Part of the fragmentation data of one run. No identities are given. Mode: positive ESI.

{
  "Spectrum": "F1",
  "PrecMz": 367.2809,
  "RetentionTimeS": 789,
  "peakList": [[367.280, 100], [365.303, 17], [365.131, 24], [351.338, 24], [328.289, 17], [320.236, 20], [301.214, 56], [268.116, 21], [256.081, 17], [255.253, 17], [255.082, 19], [238.153, 18], [229.108, 21], [225.021, 18], [213.241, 17], [212.238, 25], [184.888, 44], [157.089, 16], [151.087, 17], [118.962, 23], [112.087, 16], [97.099, 18]]
}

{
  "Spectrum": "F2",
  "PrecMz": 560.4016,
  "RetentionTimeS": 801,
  "peakList": [[560.403, 100], [528.375, 2], [463.318, 2], [445.318, 2], [444.319, 10], [420.326, 1], [419.324, 5], [414.278, 1], [413.279, 2], [292.172, 4], [291.168, 26], [277.149, 1], [276.145, 3], [260.143, 3], [259.141, 21], [195.081, 1], [194.078, 14], [176.068, 7], [175.084, 4], [161.046, 1], [141.113, 4], [112.085, 1]]
}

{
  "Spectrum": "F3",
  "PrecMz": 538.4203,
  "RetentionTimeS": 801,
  "peakList": [[538.420, 2], [506.397, 2], [392.300, 2], [391.295, 5], [373.282, 1], [327.224, 2], [327.203, 3], [270.192, 1], [269.186, 14], [265.964, 1], [252.880, 1], [237.162, 2], [171.113, 3], [165.066, 6], [156.090, 1], [155.089, 12], [154.085, 100], [139.084, 2], [133.083, 2], [122.059, 15]]
}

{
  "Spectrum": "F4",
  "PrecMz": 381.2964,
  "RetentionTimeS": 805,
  "peakList": [[381.294, 28], [339.188, 5], [337.167, 8], [199.005, 9], [195.145, 6], [195.122, 7], [189.003, 8], [186.979, 8], [185.012, 5], [177.112, 7], [174.989, 5], [170.995, 5], [158.968, 7], [152.110, 5], [142.113, 6], [141.113, 100], [112.086, 9], [110.103, 5], [107.964, 32], [106.949, 9], [99.117, 5], [98.072, 11]]
}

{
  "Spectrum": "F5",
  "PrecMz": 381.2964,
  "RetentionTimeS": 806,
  "peakList": [[381.297, 100], [342.306, 7], [339.189, 2], [338.369, 2], [315.851, 3], [232.052, 3], [224.057, 3], [212.840, 5], [205.198, 2], [199.030, 4], [184.886, 2], [163.112, 2], [151.098, 3], [142.116, 3], [141.111, 26], [127.080, 3], [112.084, 3], [111.979, 4], [110.102, 4], [109.101, 5], [107.966, 3], [95.083, 8]]
}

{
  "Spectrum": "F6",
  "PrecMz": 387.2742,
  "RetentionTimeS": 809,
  "peakList": [[385.292, 5], [370.399, 4], [369.391, 31], [368.388, 100], [350.376, 17], [339.380, 8], [338.378, 25], [324.363, 7], [254.145, 5], [241.021, 15], [210.990, 6], [208.997, 12], [199.001, 6], [174.988, 5], [166.984, 5], [152.984, 5], [150.988, 8], [148.971, 4], [109.100, 17], [97.100, 10], [96.088, 6], [95.084, 27]]
}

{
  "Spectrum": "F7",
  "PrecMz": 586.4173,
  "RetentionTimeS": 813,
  "peakList": [[586.420, 61], [439.289, 17], [381.299, 19], [373.282, 19], [371.228, 22], [327.200, 22], [304.189, 15], [286.239, 18], [259.142, 18], [256.268, 15], [243.944, 53], [242.931, 31], [226.953, 100], [184.889, 31], [174.939, 19], [169.084, 19], [158.965, 49], [141.111, 38], [133.086, 33], [129.988, 22], [125.939, 16], [107.964, 23]]
}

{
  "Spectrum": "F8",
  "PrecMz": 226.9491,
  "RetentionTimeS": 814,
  "peakList": [[182.962, 23], [169.101, 22], [159.944, 19], [156.986, 26], [155.973, 27], [141.932, 18], [138.963, 44], [137.982, 19], [137.962, 75], [136.045, 18], [132.958, 20], [130.062, 19], [128.959, 29], [128.927, 18], [127.974, 25], [126.967, 54], [117.055, 21], [114.948, 44], [112.933, 18], [100.930, 17], [96.936, 100], [96.080, 21]]
}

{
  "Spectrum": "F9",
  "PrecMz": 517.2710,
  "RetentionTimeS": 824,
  "peakList": [[513.368, 14], [476.867, 7], [476.354, 8], [475.856, 25], [420.319, 10], [419.814, 18], [419.311, 13], [382.300, 36], [381.297, 100], [339.274, 23], [338.773, 58], [309.292, 8], [282.732, 24], [282.229, 78], [281.222, 6], [226.951, 9], [213.156, 7], [212.193, 35], [211.968, 16], [162.906, 8], [158.964, 33], [157.083, 25]]
}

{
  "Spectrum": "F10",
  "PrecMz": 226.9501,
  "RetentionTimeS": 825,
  "peakList": [[201.861, 20], [165.054, 23], [156.982, 52], [155.975, 17], [152.963, 21], [141.935, 29], [138.969, 37], [137.963, 100], [128.977, 17], [127.975, 18], [126.941, 19], [118.966, 41], [117.979, 37], [114.946, 33], [112.086, 22], [105.042, 33], [101.963, 32], [99.923, 17], [97.944, 46], [96.936, 69], [96.077, 23], [95.953, 20]]
}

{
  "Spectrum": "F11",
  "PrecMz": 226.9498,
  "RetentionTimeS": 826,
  "peakList": [[207.189, 18], [207.033, 21], [189.123, 27], [159.942, 19], [146.957, 18], [144.079, 22], [142.949, 26], [141.940, 20], [140.938, 19], [138.963, 35], [137.962, 100], [132.090, 21], [128.962, 20], [126.966, 63], [118.063, 38], [116.969, 26], [115.949, 21], [105.046, 39], [102.090, 20], [97.941, 22], [96.936, 69], [96.080, 17]]
}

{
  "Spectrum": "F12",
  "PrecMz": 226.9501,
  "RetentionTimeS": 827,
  "peakList": [[171.085, 24], [165.971, 23], [159.947, 52], [158.964, 26], [155.974, 88], [151.083, 23], [141.933, 44], [140.945, 23], [137.963, 64], [126.967, 51], [125.069, 21], [124.941, 21], [120.079, 22], [120.057, 24], [117.977, 38], [114.947, 55], [109.967, 23], [99.968, 26], [98.943, 37], [97.943, 32], [96.936, 100], [95.083, 23]]
}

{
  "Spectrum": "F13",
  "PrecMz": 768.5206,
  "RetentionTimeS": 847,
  "peakList": [[768.524, 100], [671.438, 5], [670.451, 5], [654.427, 20], [653.425, 63], [553.296, 6], [538.341, 5], [537.341, 18], [512.346, 9], [500.346, 6], [456.227, 5], [455.226, 23], [395.311, 9], [386.249, 5], [385.246, 17], [329.242, 8], [291.168, 18], [259.142, 7], [226.950, 4], [194.079, 6], [176.067, 4], [120.040, 6]]
}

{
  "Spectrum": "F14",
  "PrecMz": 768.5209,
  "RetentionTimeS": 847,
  "peakList": [[768.524, 100], [670.452, 4], [655.430, 4], [654.428, 17], [653.425, 45], [652.440, 2], [556.336, 3], [553.301, 6], [538.338, 4], [537.340, 10], [512.345, 5], [500.344, 3], [456.219, 3], [455.226, 15], [395.314, 4], [385.246, 10], [339.142, 3], [329.244, 4], [291.167, 10], [259.141, 5], [194.078, 3], [176.068, 4]]
}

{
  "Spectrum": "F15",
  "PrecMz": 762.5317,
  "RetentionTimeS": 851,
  "peakList": [[760.530, 18], [479.365, 39], [478.362, 81], [455.193, 20], [453.388, 22], [452.389, 36], [423.237, 18], [379.257, 20], [377.239, 22], [363.264, 51], [362.925, 16], [338.290, 16], [337.287, 100], [329.244, 28], [320.861, 16], [265.962, 39], [240.231, 33], [226.950, 19], [158.961, 30], [154.087, 24], [119.084, 25], [101.068, 19]]
}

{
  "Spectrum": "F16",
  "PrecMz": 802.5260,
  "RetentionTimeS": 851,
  "peakList": [[802.523, 1], [465.216, 5], [431.272, 1], [415.275, 4], [414.270, 22], [413.266, 100], [329.244, 1], [311.298, 1], [302.145, 1], [301.141, 11], [226.951, 6], [189.016, 3], [171.004, 3], [167.033, 2], [158.962, 1], [149.022, 10], [113.130, 1]]
}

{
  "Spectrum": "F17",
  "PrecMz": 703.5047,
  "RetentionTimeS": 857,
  "peakList": [[703.509, 31], [697.472, 6], [695.487, 7], [694.998, 9], [566.888, 7], [430.912, 41], [363.247, 11], [362.926, 37], [362.329, 26], [361.326, 67], [360.323, 44], [294.938, 9], [226.951, 100], [221.141, 19], [210.117, 9], [188.102, 8], [177.112, 24], [166.089, 10], [158.964, 19], [144.076, 10], [133.084, 48], [117.089, 8]]
}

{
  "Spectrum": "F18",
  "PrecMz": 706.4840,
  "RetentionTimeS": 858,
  "peakList": [[706.488, 8], [430.913, 23], [362.927, 16], [294.936, 7], [265.960, 8], [228.958, 6], [227.957, 6], [226.951, 100], [221.137, 6], [205.107, 4], [199.127, 7], [188.104, 5], [184.886, 4], [177.111, 9], [166.089, 15], [158.964, 26], [155.098, 6], [144.076, 11], [133.085, 39], [129.988, 5], [107.965, 6], [102.065, 5]]
}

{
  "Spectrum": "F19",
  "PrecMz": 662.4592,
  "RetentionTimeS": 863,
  "peakList": [[662.458, 26], [658.506, 20], [598.895, 32], [598.400, 37], [592.504, 20], [591.500, 19], [388.844, 26], [362.930, 22], [320.859, 26], [311.295, 48], [249.133, 19], [226.950, 100], [205.107, 42], [188.101, 23], [177.112, 40], [161.083, 19], [158.963, 41], [134.088, 21], [133.084, 48], [129.986, 44], [127.145, 17], [115.072, 25]]
}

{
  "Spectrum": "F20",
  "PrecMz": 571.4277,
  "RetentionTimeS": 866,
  "peakList": [[571.428, 40], [565.894, 15], [565.394, 32], [563.918, 12], [563.417, 33], [562.916, 49], [439.253, 15], [436.778, 12], [341.341, 11], [254.143, 10], [226.951, 43], [221.138, 22], [210.115, 19], [199.124, 12], [188.103, 29], [177.112, 62], [177.091, 10], [166.090, 25], [155.098, 21], [144.076, 26], [133.085, 100], [117.090, 11]]
}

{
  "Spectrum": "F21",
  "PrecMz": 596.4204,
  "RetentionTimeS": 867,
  "peakList": [[593.507, 14], [430.916, 10], [388.853, 12], [320.864, 34], [297.315, 10], [265.963, 20], [259.919, 10], [252.878, 41], [243.946, 10], [226.951, 100], [199.125, 11], [188.104, 12], [184.889, 26], [177.111, 42], [175.096, 10], [166.090, 22], [158.963, 67], [144.073, 17], [142.937, 48], [141.113, 18], [133.084, 52], [129.985, 15]]
}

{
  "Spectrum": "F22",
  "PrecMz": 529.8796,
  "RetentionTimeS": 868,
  "peakList": [[529.879, 51], [527.906, 18], [527.401, 24], [522.372, 21], [521.870, 29], [521.367, 60], [519.391, 26], [518.887, 35], [395.227, 25], [384.235, 22], [327.200, 21], [254.143, 17], [232.128, 16], [226.951, 42], [221.139, 31], [210.116, 30], [188.103, 26], [177.112, 73], [166.090, 28], [146.094, 14], [144.076, 36], [133.084, 100]]
}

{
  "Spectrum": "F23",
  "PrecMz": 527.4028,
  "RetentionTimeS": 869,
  "peakList": [[527.401, 20], [521.872, 20], [521.366, 35], [519.390, 27], [518.889, 48], [395.729, 12], [395.231, 21], [392.749, 17], [384.236, 14], [327.199, 23], [232.129, 14], [226.952, 27], [221.141, 22], [210.115, 20], [199.126, 16], [188.101, 20], [177.111, 45], [166.089, 31], [158.966, 11], [155.099, 13], [144.077, 12], [133.084, 100]]
}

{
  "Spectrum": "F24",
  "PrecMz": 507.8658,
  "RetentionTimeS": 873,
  "peakList": [[487.330, 18], [470.380, 32], [469.377, 100], [431.275, 21], [375.213, 16], [352.835, 9], [327.198, 9], [287.171, 22], [272.276, 10], [267.197, 10], [232.128, 9], [226.951, 12], [223.202, 10], [215.999, 9], [207.100, 11], [144.075, 13], [142.936, 89], [133.084, 23], [129.988, 16], [129.088, 9], [121.098, 8], [97.063, 10]]
}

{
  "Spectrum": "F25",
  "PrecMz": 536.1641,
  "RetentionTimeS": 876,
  "peakList": [[503.109, 16], [417.035, 10], [416.039, 9], [415.037, 22], [344.977, 9], [341.017, 13], [326.965, 17], [300.062, 14], [299.062, 51], [283.049, 13], [282.052, 19], [281.051, 100], [265.962, 8], [239.095, 6], [226.951, 11], [223.063, 10], [221.084, 11], [207.031, 7], [149.044, 26], [148.065, 10], [147.065, 37], [129.986, 11]]
}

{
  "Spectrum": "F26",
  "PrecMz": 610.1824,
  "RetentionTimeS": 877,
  "peakList": [[610.186, 6], [489.053, 7], [415.036, 13], [400.984, 14], [357.068, 21], [356.070, 32], [355.070, 100], [299.061, 15], [285.010, 12], [282.052, 7], [281.051, 38], [268.996, 5], [266.998, 25], [239.094, 11], [226.951, 15], [223.063, 6], [222.085, 6], [221.085, 38], [158.966, 6], [149.044, 12], [147.065, 22], [129.985, 7]]
}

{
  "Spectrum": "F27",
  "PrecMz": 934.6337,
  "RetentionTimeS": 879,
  "peakList": [[934.639, 5], [749.426, 10], [693.371, 9], [639.423, 5], [637.301, 7], [584.362, 5], [581.237, 7], [563.227, 5], [528.304, 14], [527.302, 33], [498.903, 5], [472.242, 5], [471.240, 18], [430.912, 16], [415.174, 12], [362.925, 24], [265.963, 17], [259.168, 20], [242.926, 6], [226.951, 100], [219.177, 5], [158.963, 28]]
}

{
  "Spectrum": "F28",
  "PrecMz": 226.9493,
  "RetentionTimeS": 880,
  "peakList": [[208.116, 40], [207.034, 37], [160.968, 42], [148.109, 38], [144.079, 100], [138.963, 46], [137.964, 51], [133.964, 56], [133.087, 50], [128.961, 45], [127.969, 42], [126.971, 51], [118.966, 35], [118.065, 44], [117.978, 56], [117.054, 45], [116.969, 51], [114.089, 37], [109.064, 59], [104.050, 41], [101.962, 40], [95.049, 35]]
}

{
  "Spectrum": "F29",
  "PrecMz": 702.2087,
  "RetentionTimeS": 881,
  "peakList": [[445.121, 20], [430.912, 20], [430.088, 11], [429.088, 37], [373.099, 12], [372.100, 18], [371.101, 63], [362.925, 27], [359.029, 17], [357.068, 13], [356.071, 30], [355.069, 92], [341.017, 22], [299.062, 19], [297.083, 21], [285.009, 15], [281.050, 24], [267.000, 20], [226.952, 100], [223.063, 40], [158.964, 22], [149.044, 11]]
}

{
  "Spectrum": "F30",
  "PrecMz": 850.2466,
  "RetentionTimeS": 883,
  "peakList": [[446.119, 10], [445.120, 22], [430.089, 9], [429.088, 26], [373.100, 11], [372.102, 23], [371.101, 60], [359.027, 15], [357.068, 20], [356.070, 32], [355.070, 100], [342.019, 11], [341.018, 24], [299.061, 16], [297.082, 15], [285.010, 9], [282.051, 9], [281.051, 31], [266.999, 14], [226.952, 7], [223.063, 30], [149.044, 7]]
}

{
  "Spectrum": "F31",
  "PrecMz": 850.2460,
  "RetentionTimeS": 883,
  "peakList": [[446.121, 10], [445.120, 23], [430.090, 10], [429.088, 23], [373.098, 12], [372.102, 21], [371.101, 64], [359.028, 12], [357.068, 21], [356.070, 33], [355.070, 100], [341.018, 24], [299.062, 17], [297.083, 12], [285.009, 8], [282.052, 9], [281.051, 32], [267.000, 12], [223.063, 31], [221.084, 7], [149.044, 10], [147.064, 8]]
}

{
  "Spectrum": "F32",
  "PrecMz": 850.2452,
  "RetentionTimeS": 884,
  "peakList": [[446.121, 11], [445.119, 20], [430.090, 9], [429.089, 23], [373.099, 11], [372.103, 19], [371.101, 65], [359.029, 12], [357.068, 19], [356.071, 37], [355.070, 100], [342.017, 9], [341.018, 24], [299.063, 15], [297.083, 12], [285.009, 7], [282.052, 8], [281.051, 31], [266.998, 15], [226.952, 8], [223.064, 28], [147.064, 7]]
}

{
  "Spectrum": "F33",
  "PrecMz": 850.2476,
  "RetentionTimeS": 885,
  "peakList": [[447.118, 7], [446.120, 9], [445.120, 23], [430.089, 9], [429.089, 26], [373.099, 14], [372.101, 26], [371.101, 70], [359.028, 11], [357.067, 16], [356.070, 37], [355.070, 100], [342.018, 9], [341.018, 20], [299.062, 18], [297.082, 16], [285.009, 8], [282.051, 7], [281.051, 33], [266.999, 16], [226.951, 10], [223.063, 28]]
}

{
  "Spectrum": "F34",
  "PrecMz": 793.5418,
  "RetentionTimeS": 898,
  "peakList": [[696.472, 3], [695.469, 7], [694.469, 24], [665.440, 3], [652.430, 4], [651.427, 9], [560.395, 6], [519.365, 4], [518.356, 3], [517.353, 6], [426.320, 4], [385.294, 4], [239.236, 6], [226.951, 9], [158.963, 6], [146.095, 3], [142.115, 7], [141.112, 100], [133.063, 11], [119.084, 38], [112.085, 35], [98.070, 6]]
}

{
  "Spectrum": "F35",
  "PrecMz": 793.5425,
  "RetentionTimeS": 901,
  "peakList": [[735.496, 2], [696.475, 2], [695.470, 11], [694.467, 24], [665.439, 4], [652.426, 3], [651.424, 11], [560.392, 5], [519.366, 4], [518.356, 3], [517.352, 7], [426.322, 2], [385.294, 5], [239.236, 6], [146.095, 2], [142.115, 7], [141.112, 100], [133.063, 8], [119.084, 30], [112.085, 25], [111.042, 3], [98.069, 6]]
}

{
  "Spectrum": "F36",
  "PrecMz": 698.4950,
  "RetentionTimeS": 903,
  "peakList": [[694.567, 3], [545.386, 3], [520.373, 2], [519.364, 5], [430.913, 15], [411.311, 5], [385.296, 6], [362.926, 21], [294.939, 8], [265.252, 7], [239.237, 10], [227.957, 2], [227.200, 4], [226.951, 100], [158.964, 25], [136.083, 2], [135.079, 9], [133.062, 2], [129.051, 2], [120.088, 4], [119.084, 34], [111.042, 4]]
}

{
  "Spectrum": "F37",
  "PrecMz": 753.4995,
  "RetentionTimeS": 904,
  "peakList": [[711.378, 13], [710.389, 16], [709.380, 43], [685.435, 10], [620.526, 16], [619.523, 51], [617.512, 17], [430.914, 18], [429.086, 10], [362.925, 27], [341.017, 14], [299.060, 10], [294.944, 11], [282.051, 13], [281.051, 14], [265.961, 18], [243.938, 12], [226.951, 83], [205.106, 12], [158.963, 60], [129.987, 10], [101.069, 100]]
}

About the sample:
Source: Xenorhabdus
Mass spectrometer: impact
Preparation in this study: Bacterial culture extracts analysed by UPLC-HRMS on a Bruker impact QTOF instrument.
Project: Xenorhabdus Photorhabdus GoetheUni
